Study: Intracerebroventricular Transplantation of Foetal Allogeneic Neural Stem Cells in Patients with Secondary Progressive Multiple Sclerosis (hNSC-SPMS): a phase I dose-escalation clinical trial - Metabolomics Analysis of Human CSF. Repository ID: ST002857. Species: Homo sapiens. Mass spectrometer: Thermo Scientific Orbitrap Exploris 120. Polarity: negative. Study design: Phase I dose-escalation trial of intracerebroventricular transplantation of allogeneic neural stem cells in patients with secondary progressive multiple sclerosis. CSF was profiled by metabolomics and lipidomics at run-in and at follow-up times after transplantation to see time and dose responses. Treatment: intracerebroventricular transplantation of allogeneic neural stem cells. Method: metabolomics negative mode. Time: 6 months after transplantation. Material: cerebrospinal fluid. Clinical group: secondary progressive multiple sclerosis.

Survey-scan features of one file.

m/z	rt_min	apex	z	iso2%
211.134	1.86	9.9e4	-	-
267.160	1.86	9.1e4	-	-
222.070	1.86	6.7e4	-	-
185.118	1.86	9.6e5	1	-
286.087	1.86	3.6e5	-	-
263.060	1.86	1.2e5	-	-
177.095	1.86	8.2e4	-	-
175.062	1.87	5.3e5	-	-
381.047	1.87	1.2e5	-	-
223.101	1.87	7.1e4	-	-
329.109	1.87	6.9e4	-	-
286.083	1.87	4.1e5	-	-
276.054	1.87	3.7e5	-	-
201.150	1.87	2.9e5	-	-
377.022	1.87	1.6e5	-	-
267.073	1.87	1.4e5	-	-
300.048	1.87	1.2e5	-	-
241.108	1.87	1.1e5	-	-
355.018	1.87	9.7e4	-	-
355.029	1.87	9.6e4	-	-
222.067	1.87	9.4e4	-	-
377.076	1.87	8.1e4	-	-
251.129	1.87	7.1e4	-	-
317.161	1.87	6.6e4	-	-
301.041	1.87	2.0e5	-	-
91.022	1.87	1.9e5	-	-
353.032	1.87	1.9e5	-	-
278.051	1.87	1.4e5	-	-
338.060	1.87	1.1e5	-	-
279.048	1.87	9.4e4	-	-
257.176	1.87	8.2e4	-	-
291.145	1.87	7.7e4	-	-
221.067	1.88	8.6e5	-	-
149.010	1.88	3.8e5	-	-
117.929	1.88	3.5e5	-	-
302.073	1.88	2.8e5	-	-
315.137	1.88	2.2e5	-	-
182.035	1.88	2.0e5	-	-
482.261	1.88	1.6e5	-	-
310.164	1.88	1.6e5	-	-
324.179	1.88	1.6e5	-	-
281.088	1.88	1.6e5	-	-
403.234	1.88	8.1e4	-	-
259.155	1.88	7.2e4	-	-
291.008	1.88	6.6e4	-	-
300.098	1.88	7.2e5	1	9
89.024	1.88	7.2e5	-	-
129.092	1.88	7.1e5	1	-
121.030	1.88	3.8e5	-	-
356.016	1.88	1.3e5	-	-
141.092	1.88	1.0e5	-	-
287.087	1.88	1.0e5	-	-
65.015	1.88	9.7e4	-	-
523.134	1.88	6.9e4	-	-
264.158	1.88	6.8e4	-	-
443.142	1.89	5.0e5	-	-
253.144	1.89	4.3e5	-	-
339.003	1.89	2.6e5	-	-
587.307	1.89	1.1e5	-	-
327.164	1.89	1.0e5	-	-
283.155	1.89	9.1e4	-	-
237.117	1.89	8.8e4	-	-
269.140	1.89	6.9e4	-	-
307.104	1.89	1.3e6	1	-
225.008	1.89	6.8e5	-	-
297.075	1.89	6.6e5	-	-
262.098	1.89	4.5e5	-	-
225.150	1.89	3.2e5	-	-
243.160	1.89	2.6e5	1	-
194.906	1.89	1.5e5	-	-
185.100	1.89	8.5e4	-	-
162.020	1.89	8.0e4	-	-
320.190	1.90	2.2e5	-	-
146.025	1.90	9.4e5	-	-
91.022	1.90	2.2e5	-	-
129.976	1.90	7.7e4	-	-
136.863	1.91	4.0e5	-	-
199.134	1.91	2.9e5	-	-
321.081	1.91	2.9e5	-	-
444.141	1.91	1.3e5	-	-
233.046	1.91	8.9e4	-	-
155.071	1.91	8.8e4	-	-
445.138	1.91	6.9e4	-	-
461.116	1.91	6.7e5	-	-
177.092	1.91	7.5e4	-	-
341.179	1.91	6.9e4	-	-
207.106	1.92	7.0e5	-	-
102.957	1.92	2.6e5	-	-
311.117	1.92	9.0e4	-	-
283.137	1.92	8.1e4	-	-
126.965	1.92	6.6e5	-	-
135.045	1.92	3.2e5	-	-
323.042	1.92	2.4e5	-	-
289.041	1.92	2.1e5	-	-
329.197	1.92	2.1e5	-	-
315.145	1.92	8.4e4	-	-
340.003	1.92	7.8e4	-	-
375.042	1.92	7.5e4	-	-
130.931	1.92	7.5e4	-	-
360.065	1.92	6.9e4	-	-
